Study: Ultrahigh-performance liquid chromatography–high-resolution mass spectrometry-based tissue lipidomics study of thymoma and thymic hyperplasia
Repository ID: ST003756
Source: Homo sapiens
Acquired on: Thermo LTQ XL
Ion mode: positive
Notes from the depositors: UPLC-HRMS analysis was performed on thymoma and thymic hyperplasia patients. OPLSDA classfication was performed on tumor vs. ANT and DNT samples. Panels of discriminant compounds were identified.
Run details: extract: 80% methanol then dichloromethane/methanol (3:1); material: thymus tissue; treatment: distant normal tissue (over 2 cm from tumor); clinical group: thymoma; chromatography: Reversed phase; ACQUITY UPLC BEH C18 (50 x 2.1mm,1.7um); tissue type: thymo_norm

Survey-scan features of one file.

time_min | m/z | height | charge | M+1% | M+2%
0.04 | 115.122 | 1.2e5 | - | - | -
0.08 | 111.091 | 9.4e4 | - | - | -
0.12 | 113.107 | 1.8e5 | - | - | -
0.24 | 177.033 | 1.2e5 | - | - | -
0.26 | 111.091 | 9.2e4 | - | - | -
0.34 | 115.122 | 1.2e5 | - | - | -
0.36 | 111.091 | 9.6e4 | - | - | -
0.46 | 102.127 | 3.3e5 | - | - | -
0.49 | 150.112 | 1.8e5 | - | - | -
0.49 | 130.159 | 1.5e5 | - | - | -
0.49 | 118.086 | 1.4e5 | 1 | 5 | -
0.51 | 104.106 | 8.6e6 | 1 | 0 | -
0.51 | 137.045 | 1.4e5 | - | - | -
0.51 | 182.103 | 7.9e4 | - | - | -
0.53 | 104.106 | 9.7e6 | 1 | 0 | -
0.53 | 102.127 | 2.7e6 | 1 | 5 | -
0.53 | 388.254 | 6.0e5 | 1 | 5 | -
0.53 | 344.228 | 5.8e5 | 1 | 5 | -
0.53 | 162.112 | 5.2e5 | 1 | 2 | -
0.53 | 204.123 | 4.2e5 | 1 | 3 | -
0.53 | 432.280 | 3.9e5 | 1 | 7 | -
0.53 | 118.086 | 3.7e5 | 1 | 2 | -
0.53 | 113.107 | 2.4e5 | - | - | -
0.53 | 476.306 | 2.3e5 | 1 | 8 | -
0.53 | 317.241 | 1.9e5 | - | - | -
0.53 | 114.066 | 1.6e5 | - | - | -
0.53 | 106.085 | 1.3e5 | - | - | -
0.53 | 162.149 | 1.3e5 | - | - | -
0.53 | 100.075 | 1.0e5 | - | - | -
0.54 | 104.106 | 8.2e6 | 1 | 0 | -
0.54 | 102.127 | 2.5e6 | 1 | 6 | -
0.54 | 130.159 | 8.3e5 | 1 | 4 | -
0.54 | 105.110 | 4.8e5 | 1 | 2 | -
0.54 | 300.202 | 3.5e5 | 1 | 8 | -
0.54 | 158.964 | 2.8e5 | - | - | -
0.54 | 305.157 | 2.4e5 | 1 | 4 | -
0.54 | 322.191 | 2.3e5 | 1 | 7 | -
0.54 | 261.131 | 2.1e5 | 1 | 4 | -
0.54 | 132.076 | 1.7e5 | - | - | -
0.54 | 256.176 | 1.5e5 | - | - | -
0.54 | 139.050 | 1.3e5 | - | - | -
0.54 | 116.070 | 1.2e5 | - | - | -
0.54 | 349.182 | 1.0e5 | - | - | -
0.54 | 136.061 | 8.2e4 | - | - | -
0.54 | 292.180 | 7.7e4 | 1 | 11 | -
0.54 | 268.181 | 7.4e4 | 1 | 14 | -
0.56 | 218.211 | 2.9e6 | 1 | 12 | -
0.56 | 262.238 | 1.6e6 | 1 | 12 | -
0.56 | 306.264 | 3.1e5 | 1 | 9 | -
0.56 | 132.101 | 2.7e5 | 1 | 2 | -
0.56 | 235.180 | 2.4e5 | 1 | 4 | -
0.56 | 257.222 | 1.9e5 | 1 | 5 | -
0.56 | 174.938 | 1.6e5 | - | - | -
0.56 | 365.156 | 1.0e5 | 1 | 12 | -
0.56 | 340.157 | 9.7e4 | 1 | 10 | 19
0.56 | 174.185 | 9.2e4 | - | - | -
0.57 | 104.106 | 3.8e6 | 1 | 0 | -
0.57 | 246.243 | 3.3e6 | 1 | 15 | -
0.57 | 290.269 | 1.8e6 | 1 | 15 | 1
0.57 | 334.295 | 3.0e5 | 1 | 7 | -
0.57 | 273.254 | 2.3e5 | - | - | -
0.57 | 243.207 | 2.0e5 | - | - | -
0.57 | 244.191 | 1.7e5 | - | - | -
0.57 | 216.196 | 9.3e4 | 1 | 6 | -
0.57 | 230.175 | 7.2e4 | - | - | -
0.59 | 425.135 | 1.9e5 | 1 | 14 | -
0.59 | 214.180 | 9.9e4 | 1 | 7 | -
0.59 | 188.201 | 9.1e4 | - | - | -
0.59 | 202.216 | 7.5e4 | - | - | -
0.60 | 404.207 | 9.4e5 | 1 | 14 | -
0.60 | 228.196 | 6.9e5 | 1 | 7 | -
0.60 | 488.299 | 3.2e5 | - | - | -
0.60 | 437.192 | 8.8e4 | - | - | -
0.60 | 239.212 | 7.5e4 | - | - | -
0.62 | 453.167 | 1.7e6 | 1 | 17 | 2
0.62 | 867.371 | 4.9e5 | 1 | 34 | 10
0.63 | 406.351 | 7.1e4 | 1 | 18 | -
0.65 | 432.238 | 1.2e7 | 1 | 27 | 3
0.65 | 460.269 | 1.1e7 | 1 | 29 | 3
0.65 | 318.300 | 8.4e6 | 1 | 20 | 1
0.65 | 362.326 | 1.9e6 | 1 | 15 | 1
0.65 | 415.211 | 1.9e6 | 1 | 19 | 1
0.65 | 688.479 | 1.7e6 | 1 | 26 | 3
0.65 | 846.440 | 2.0e5 | 1 | 50 | 15
0.66 | 274.274 | 2.6e7 | 1 | 18 | 1
0.66 | 644.450 | 2.2e5 | 1 | 33 | 11
0.66 | 478.319 | 9.0e4 | 1 | 30 | -
0.66 | 732.501 | 8.3e4 | 1 | 45 | -
0.68 | 230.248 | 8.6e5 | 1 | 11 | -
0.69 | 286.310 | 1.7e5 | 1 | 12 | -
0.69 | 304.299 | 6.6e4 | 1 | 13 | -
0.72 | 272.259 | 6.3e5 | 1 | 11 | -
0.72 | 256.263 | 1.2e5 | 1 | 9 | -
0.74 | 390.357 | 6.8e5 | 1 | 16 | 1
0.74 | 322.237 | 1.5e5 | 1 | 13 | -
0.74 | 294.206 | 1.5e5 | 1 | 11 | -
0.75 | 302.305 | 5.9e6 | 1 | 20 | 1
0.75 | 346.331 | 3.2e6 | 1 | 22 | 1
0.77 | 104.106 | 4.2e5 | - | - | -
0.77 | 102.127 | 3.0e5 | - | - | -
